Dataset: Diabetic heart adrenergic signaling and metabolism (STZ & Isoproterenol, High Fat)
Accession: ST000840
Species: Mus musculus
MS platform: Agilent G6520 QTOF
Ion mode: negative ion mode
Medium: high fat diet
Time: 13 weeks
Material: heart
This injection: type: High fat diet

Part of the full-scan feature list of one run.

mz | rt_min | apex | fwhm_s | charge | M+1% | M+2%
924.482 | 27.54 | 7.2e3 | 33 | - | - | -
283.254 | 27.72 | 1.3e4 | 16 | 1 | 26 | -
559.455 | 27.76 | 1.1e4 | 45 | 1 | 42 | -
515.135 | 27.82 | 7.3e3 | 17 | 1 | 44 | 54
886.528 | 27.87 | 1.0e5 | 79 | - | - | -
713.165 | 27.91 | 5.1e3 | 21 | 1 | 51 | 61
887.531 | 27.97 | 3.2e4 | 83 | - | - | -
885.525 | 27.99 | 2.1e5 | 78 | - | - | -
834.506 | 28.12 | 1.0e5 | 95 | - | - | -
836.512 | 28.12 | 1.7e4 | 96 | - | - | -
561.471 | 28.15 | 6.0e3 | 57 | 1 | 44 | -
835.509 | 28.17 | 5.3e4 | 95 | - | - | -
925.494 | 28.22 | 5.3e3 | 38 | 1 | 51 | -
775.525 | 28.37 | 5.6e3 | 100 | 1 | 70 | -
923.479 | 28.39 | 6.3e3 | 26 | - | - | -
635.190 | 28.40 | 4.8e4 | 26 | 1 | 47 | 52
599.214 | 28.42 | 2.1e4 | 20 | 1 | 51 | 25
863.531 | 29.20 | 7.7e3 | 97 | - | - | -
861.525 | 29.23 | 4.4e4 | 105 | - | - | -
862.528 | 29.28 | 2.3e4 | 104 | - | - | -
895.565 | 29.51 | 1.3e4 | 196 | - | - | -
864.548 | 29.60 | 6.6e3 | 177 | - | - | -
829.261 | 29.71 | 6.3e3 | 57 | - | - | -
793.285 | 29.75 | 6.4e3 | 37 | - | - | -
894.563 | 29.98 | 2.5e4 | 196 | - | - | -
810.505 | 30.04 | 2.6e4 | 66 | - | - | -
811.508 | 30.13 | 1.2e4 | 70 | - | - | -
892.581 | 30.36 | 1.2e4 | 202 | - | - | -
888.542 | 30.38 | 1.2e4 | 78 | 1 | 32 | -
893.584 | 30.43 | 6.5e3 | 201 | - | - | -
762.485 | 30.51 | 6.2e4 | 145 | 1 | 49 | -
789.504 | 30.76 | 2.2e4 | 145 | - | - | -
788.500 | 30.87 | 4.5e4 | 140 | - | - | -
790.509 | 31.02 | 7.4e3 | 146 | - | - | -
786.505 | 31.12 | 5.7e3 | 74 | 1 | 50 | -
913.556 | 31.70 | 5.4e3 | 65 | 1 | 57 | -
837.524 | 32.13 | 5.1e3 | 87 | - | - | -
836.521 | 32.23 | 9.6e3 | 77 | - | - | -
794.531 | 32.35 | 1.2e4 | 189 | - | - | -
795.533 | 32.43 | 6.1e3 | 178 | - | - | -
871.564 | 32.50 | 1.1e4 | 223 | - | - | -
818.566 | 32.78 | 7.6e3 | 206 | - | - | -
738.485 | 32.80 | 1.0e4 | 98 | 1 | 50 | -
746.491 | 33.18 | 8.5e4 | 97 | 1 | 48 | -
765.504 | 33.33 | 1.1e4 | 95 | - | - | -
764.501 | 33.39 | 2.3e4 | 95 | - | - | -
772.506 | 33.63 | 5.0e4 | 68 | 1 | 51 | -
714.486 | 33.79 | 6.3e3 | 47 | 1 | 46 | -
868.564 | 33.94 | 1.6e4 | 340 | 1 | 53 | -
870.562 | 33.97 | 2.1e4 | 225 | - | - | -
776.505 | 33.97 | 5.7e3 | 48 | 1 | 53 | -
740.501 | 33.99 | 7.3e3 | 52 | - | - | -
722.491 | 34.24 | 2.3e4 | 49 | 1 | 52 | -
